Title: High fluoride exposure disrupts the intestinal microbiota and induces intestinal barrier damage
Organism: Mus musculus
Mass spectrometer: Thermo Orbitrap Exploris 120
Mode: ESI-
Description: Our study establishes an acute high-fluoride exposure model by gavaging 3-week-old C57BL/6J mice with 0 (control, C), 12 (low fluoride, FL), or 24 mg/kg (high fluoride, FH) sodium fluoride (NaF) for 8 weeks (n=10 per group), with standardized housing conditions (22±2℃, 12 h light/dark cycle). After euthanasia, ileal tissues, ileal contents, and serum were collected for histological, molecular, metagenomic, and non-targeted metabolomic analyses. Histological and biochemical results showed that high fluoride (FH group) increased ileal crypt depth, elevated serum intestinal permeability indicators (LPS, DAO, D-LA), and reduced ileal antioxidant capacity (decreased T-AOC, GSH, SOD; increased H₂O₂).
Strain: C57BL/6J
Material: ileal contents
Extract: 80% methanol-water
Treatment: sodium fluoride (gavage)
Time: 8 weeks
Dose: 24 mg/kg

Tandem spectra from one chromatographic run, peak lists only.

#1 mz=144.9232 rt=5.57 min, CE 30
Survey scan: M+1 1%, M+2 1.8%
100.9334 999
101.9335 23

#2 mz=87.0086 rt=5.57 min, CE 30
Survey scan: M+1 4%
87.0086 999
43.0189 49

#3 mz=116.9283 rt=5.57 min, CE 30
116.9283 999
99.9257 14
73.0294 5

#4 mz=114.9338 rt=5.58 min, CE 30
114.9338 999
99.9257 29
97.9312 19
41.9985 6

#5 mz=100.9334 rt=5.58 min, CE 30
100.9334 999
99.9257 11

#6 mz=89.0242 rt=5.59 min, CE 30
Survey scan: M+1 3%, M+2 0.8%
44.9981 999

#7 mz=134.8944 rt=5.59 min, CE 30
134.8943 999
134.8676 26
134.9216 8
134.9155 5

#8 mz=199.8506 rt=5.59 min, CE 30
162.8389 999
164.8359 907
199.8505 463
99.9258 30

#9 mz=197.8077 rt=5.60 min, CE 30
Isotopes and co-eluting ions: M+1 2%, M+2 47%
197.8076 999
162.8388 629
160.8419 225

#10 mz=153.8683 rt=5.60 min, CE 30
153.8683 999
153.9011 6

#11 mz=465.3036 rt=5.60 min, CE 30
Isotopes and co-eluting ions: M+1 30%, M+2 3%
465.3027 999
96.9599 75

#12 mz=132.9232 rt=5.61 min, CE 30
115.9205 999
132.9231 422
100.9334 215
116.9203 35

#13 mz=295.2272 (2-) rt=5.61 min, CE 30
295.2271 999
277.2166 567
134.8945 371
209.1543 361
223.1700 48
276.8189 42
195.1393 41
185.1181 28
96.9597 24
277.2558 17
278.2193 14
132.9002 13
250.8410 12
277.8221 11

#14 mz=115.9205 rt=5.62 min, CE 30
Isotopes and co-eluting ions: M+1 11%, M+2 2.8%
115.9205 999
99.9257 43

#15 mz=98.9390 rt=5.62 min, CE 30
98.9389 999
55.0189 11

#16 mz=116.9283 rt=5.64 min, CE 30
116.9283 999
99.9256 16
73.0294 5

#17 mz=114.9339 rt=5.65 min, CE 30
114.9339 999
99.9255 42
97.9310 16

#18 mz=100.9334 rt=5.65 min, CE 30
100.9333 999
99.9256 10

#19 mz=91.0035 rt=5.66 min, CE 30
44.9981 999

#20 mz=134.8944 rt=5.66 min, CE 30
134.8943 999
117.9180 6

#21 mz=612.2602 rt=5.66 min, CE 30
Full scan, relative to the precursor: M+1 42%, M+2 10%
116.9283 999
117.9285 33

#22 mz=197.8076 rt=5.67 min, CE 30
197.8075 999
162.8388 629
160.8418 239

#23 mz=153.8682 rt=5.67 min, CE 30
153.8683 999

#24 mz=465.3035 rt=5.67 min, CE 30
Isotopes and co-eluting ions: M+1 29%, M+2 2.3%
465.3028 999
96.9600 77

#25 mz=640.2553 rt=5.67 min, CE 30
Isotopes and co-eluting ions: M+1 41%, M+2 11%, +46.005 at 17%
100.9334 999
144.9232 613
536.2413 65
101.9337 37
580.2330 28
116.9282 28
145.9233 21

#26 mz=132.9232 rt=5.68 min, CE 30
115.9205 999
132.9231 381
100.9334 237
116.9203 37

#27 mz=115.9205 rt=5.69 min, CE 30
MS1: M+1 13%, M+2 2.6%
115.9204 999
99.9257 48

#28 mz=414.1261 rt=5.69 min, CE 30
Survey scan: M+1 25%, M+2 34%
360.1389 999
378.1512 599
134.8945 458
119.9074 408
342.1282 321
118.8997 257
99.9257 174
135.9023 146
414.1263 137
103.9124 113
378.1042 57
358.1266 51
339.0457 50
278.0618 38
396.1153 29
361.1438 27
321.0800 23
314.1347 22
101.9412 21
360.1851 21

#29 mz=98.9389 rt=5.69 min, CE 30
98.9390 999
55.0189 9

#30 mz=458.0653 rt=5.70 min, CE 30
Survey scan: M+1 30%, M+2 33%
162.8389 999
422.0890 916
420.0921 466
127.8701 440
351.0027 372
125.8730 266
349.0058 174
384.1151 149
322.0005 141
298.9722 102
386.1163 81
185.8766 80
296.9749 59
320.0036 50
327.0447 47
323.0073 40
313.0304 39
420.2307 38
183.8782 30
321.0102 30
329.0404 29
421.2319 28

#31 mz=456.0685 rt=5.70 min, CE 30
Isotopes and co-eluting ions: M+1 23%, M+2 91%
420.0917 999
160.8419 695
125.8730 476
349.0056 384
384.1146 181
320.0027 131
296.9745 123
420.2295 94
183.8789 84
227.2016 45
321.0123 41
421.0926 37
327.0439 33
313.0318 32
385.1221 29
196.8864 29
256.0336 28
239.9405 25
103.9126 23
418.0950 21

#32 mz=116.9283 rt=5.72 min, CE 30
116.9283 999
99.9257 13

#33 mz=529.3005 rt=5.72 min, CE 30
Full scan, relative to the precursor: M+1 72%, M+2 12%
279.2325 999
529.2997 554
113.0243 354
116.9284 299
249.0609 152
255.2319 143
267.0722 112
75.0086 97
85.0297 86
175.0247 81
480.3089 71
99.0086 59
407.1995 58
59.0138 56
71.0138 53
205.0714 48
100.9333 48
449.2115 48
431.2017 32
103.0034 31
223.0827 29
157.0133 28

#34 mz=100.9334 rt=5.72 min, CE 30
100.9333 999
99.9256 11

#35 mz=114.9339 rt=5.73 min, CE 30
114.9338 999
99.9258 37
97.9315 17
41.9985 8

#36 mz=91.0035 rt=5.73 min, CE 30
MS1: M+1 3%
44.9981 999

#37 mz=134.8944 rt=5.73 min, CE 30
134.8943 999
117.9179 7

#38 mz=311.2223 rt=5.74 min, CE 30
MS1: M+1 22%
267.2325 999
311.2244 852
293.2119 380
249.2217 295
183.1384 136
211.1330 115
149.0976 62
185.1185 47
249.1918 42
268.2363 40
100.9337 32
199.8523 25
113.0971 25
98.9393 25
137.1720 22

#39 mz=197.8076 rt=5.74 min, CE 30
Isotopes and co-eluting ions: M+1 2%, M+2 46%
197.8076 999
162.8388 604
160.8419 225

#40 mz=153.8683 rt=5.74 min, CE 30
153.8683 999
153.0179 6

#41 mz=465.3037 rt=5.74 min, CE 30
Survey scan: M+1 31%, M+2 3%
465.3026 999
96.9599 72

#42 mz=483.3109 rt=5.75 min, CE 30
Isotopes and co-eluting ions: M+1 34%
483.3113 999
255.2327 202
116.9284 115
100.9334 67
152.9955 32
164.8353 12
227.0351 11
256.2351 10
439.2921 8
133.1183 8
284.1842 7

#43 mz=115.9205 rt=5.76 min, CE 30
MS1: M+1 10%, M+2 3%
115.9205 999
99.9257 39

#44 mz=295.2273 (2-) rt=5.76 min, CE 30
295.2272 999
277.2168 327
134.8945 210
195.1387 97
171.1022 93
276.8190 23
123.1179 14
277.2559 14
250.8387 12
132.9002 10

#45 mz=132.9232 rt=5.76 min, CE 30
115.9205 999
132.9231 430
100.9334 236
116.9203 36

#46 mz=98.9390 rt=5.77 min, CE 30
98.9390 999
55.0189 8

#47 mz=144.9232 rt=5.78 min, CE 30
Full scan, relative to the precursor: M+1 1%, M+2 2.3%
100.9334 999
101.9335 23
144.9229 21

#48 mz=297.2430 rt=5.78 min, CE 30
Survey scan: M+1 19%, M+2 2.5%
297.2423 999
134.8945 12

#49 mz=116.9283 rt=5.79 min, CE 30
116.9283 999
99.9257 14

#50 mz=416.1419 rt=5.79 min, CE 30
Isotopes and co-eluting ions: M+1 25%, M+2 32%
380.1649 999
396.1601 351
362.1541 277
119.9073 124
118.8994 104
378.1492 102
360.1379 91
416.1417 79
135.9023 65
99.9256 60
350.1548 59
103.9125 53
334.1596 47
381.1682 45
336.1740 29
216.8531 26
354.1421 21

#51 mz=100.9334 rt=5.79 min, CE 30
100.9334 999
99.9257 8

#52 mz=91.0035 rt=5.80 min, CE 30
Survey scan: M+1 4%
44.9981 999

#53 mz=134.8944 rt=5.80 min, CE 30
134.8944 999
134.8663 16
134.9212 7

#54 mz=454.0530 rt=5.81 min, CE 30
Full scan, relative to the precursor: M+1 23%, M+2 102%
160.8419 999
454.0529 773
407.2788 212
408.2807 72
256.2363 51
120.9597 47
419.0846 27

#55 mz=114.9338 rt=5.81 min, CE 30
114.9338 999
99.9257 52
97.9312 18

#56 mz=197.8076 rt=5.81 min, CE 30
197.8076 999
162.8388 648
160.8418 236

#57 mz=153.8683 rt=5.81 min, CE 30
153.8683 999
153.9009 6

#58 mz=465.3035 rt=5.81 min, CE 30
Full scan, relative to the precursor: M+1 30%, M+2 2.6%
465.3028 999
96.9599 73

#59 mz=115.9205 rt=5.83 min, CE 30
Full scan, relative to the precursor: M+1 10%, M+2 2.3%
115.9204 999
99.9257 38

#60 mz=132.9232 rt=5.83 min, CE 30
115.9205 999
132.9230 429
100.9334 217
116.9202 30

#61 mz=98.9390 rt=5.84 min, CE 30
98.9390 999
55.0190 5

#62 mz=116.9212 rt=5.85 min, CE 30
99.9256 999

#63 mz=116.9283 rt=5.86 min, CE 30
116.9283 999
99.9256 14
